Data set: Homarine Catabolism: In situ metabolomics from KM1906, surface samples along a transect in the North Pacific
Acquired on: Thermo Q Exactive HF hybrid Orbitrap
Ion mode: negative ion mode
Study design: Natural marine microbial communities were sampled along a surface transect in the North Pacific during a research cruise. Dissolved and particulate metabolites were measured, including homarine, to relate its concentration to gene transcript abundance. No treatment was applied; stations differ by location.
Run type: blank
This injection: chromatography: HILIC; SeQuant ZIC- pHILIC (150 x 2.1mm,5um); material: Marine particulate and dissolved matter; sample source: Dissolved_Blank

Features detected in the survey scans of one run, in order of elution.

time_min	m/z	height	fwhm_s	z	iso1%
21.51	61.027	5.2e4	7	-	-
21.51	177.041	5.0e4	14	-	-
21.51	61.969	4.8e4	5	-	-
21.53	237.124	6.2e4	10	-	-
21.53	93.000	4.8e4	7	-	-
21.54	140.965	5.7e4	14	-	-
21.54	93.018	4.2e4	9	-	-
21.57	61.001	3.1e5	9	-	-
21.57	398.873	5.7e4	18	-	-
21.59	176.046	7.0e4	26	-	-
21.59	118.941	6.4e4	7	-	-
21.59	234.921	5.4e4	11	-	-
21.60	276.932	6.6e4	28	-	-
21.60	165.019	6.5e4	16	-	-
21.60	156.908	5.6e4	7	-	-
21.60	256.915	4.5e4	9	-	-
21.60	127.075	4.0e4	8	-	-
21.62	74.993	7.1e4	7	-	-
21.62	113.060	6.1e4	17	-	-
21.62	150.937	5.6e4	26	-	-
21.65	261.150	6.1e4	15	-	-
21.65	159.011	6.0e4	7	-	-
21.65	158.126	4.9e4	7	-	-
21.67	140.977	5.4e4	20	-	-
21.67	172.007	5.3e4	10	-	-
21.68	212.240	2.0e5	4	-	-
21.70	117.091	7.4e4	33	-	-
21.70	256.236	7.4e4	15	-	-
21.70	158.943	7.1e4	27	-	-
21.70	191.093	7.0e4	26	-	-
21.71	283.630	7.3e4	61	-	-
21.71	93.018	4.9e4	7	-	-
21.73	82.040	3.5e5	9	-	-
21.73	81.045	3.4e5	16	-	-
21.73	212.235	2.9e5	5	-	-
21.73	111.055	2.6e5	4	-	-
21.73	144.056	1.5e5	9	-	-
21.73	134.071	1.4e5	10	-	-
21.73	137.046	1.3e5	6	-	-
21.73	94.004	9.7e4	7	-	-
21.73	84.027	9.4e4	7	-	-
21.73	174.078	9.1e4	7	-	-
21.73	100.003	6.4e4	39	-	-
21.73	176.082	6.1e4	7	-	-
21.73	194.056	5.7e4	7	-	-
21.74	216.089	1.4e5	9	-	-
21.74	191.057	1.1e5	17	-	-
21.74	142.040	9.8e4	12	-	-
21.74	147.030	8.9e4	7	-	-
21.74	168.041	7.8e4	16	-	-
21.74	203.057	7.5e4	7	-	-
21.74	146.054	7.3e4	18	-	-
21.74	119.060	6.7e4	18	-	-
21.74	141.030	6.2e4	21	-	-
21.74	328.925	6.2e4	10	-	-
21.74	123.030	5.1e4	8	-	-
21.74	219.088	4.8e4	5	-	-
21.76	165.041	6.9e4	23	-	-
21.76	195.906	6.0e4	11	-	-
21.76	63.961	4.6e4	14	-	-
21.77	203.093	9.2e4	7	-	-
21.77	204.089	8.4e4	13	-	-
21.77	199.062	8.2e4	6	-	-
21.77	153.030	7.1e4	7	-	-
21.77	155.045	6.9e4	5	-	-
21.77	158.035	6.5e4	8	-	-
21.77	196.062	5.9e4	12	-	-
21.77	117.045	5.5e4	6	-	-
21.77	108.044	4.6e4	7	-	-
21.79	200.057	1.0e5	15	-	-
21.79	188.057	1.0e5	15	-	-
21.79	322.886	8.0e4	30	-	-
21.79	180.077	7.8e4	17	-	-
21.79	192.077	7.1e4	7	-	-
21.79	183.067	7.0e4	10	-	-
21.79	149.054	6.6e4	7	-	-
21.79	172.051	6.4e4	13	-	-
21.79	180.041	5.9e4	6	-	-
21.79	176.057	4.7e4	7	-	-
21.81	140.965	5.9e4	9	-	-
21.81	169.086	5.8e4	17	-	-
21.81	220.936	5.2e4	7	-	-
21.82	212.240	1.0e5	6	-	-
21.84	224.915	7.2e4	9	-	-
21.85	227.029	1.0e5	18	-	-
21.88	246.930	6.7e4	8	-	-
21.88	102.055	6.4e4	9	-	-
21.90	123.980	4.8e4	10	-	-
21.93	132.019	8.7e4	18	-	-
21.93	140.977	5.0e4	6	-	-
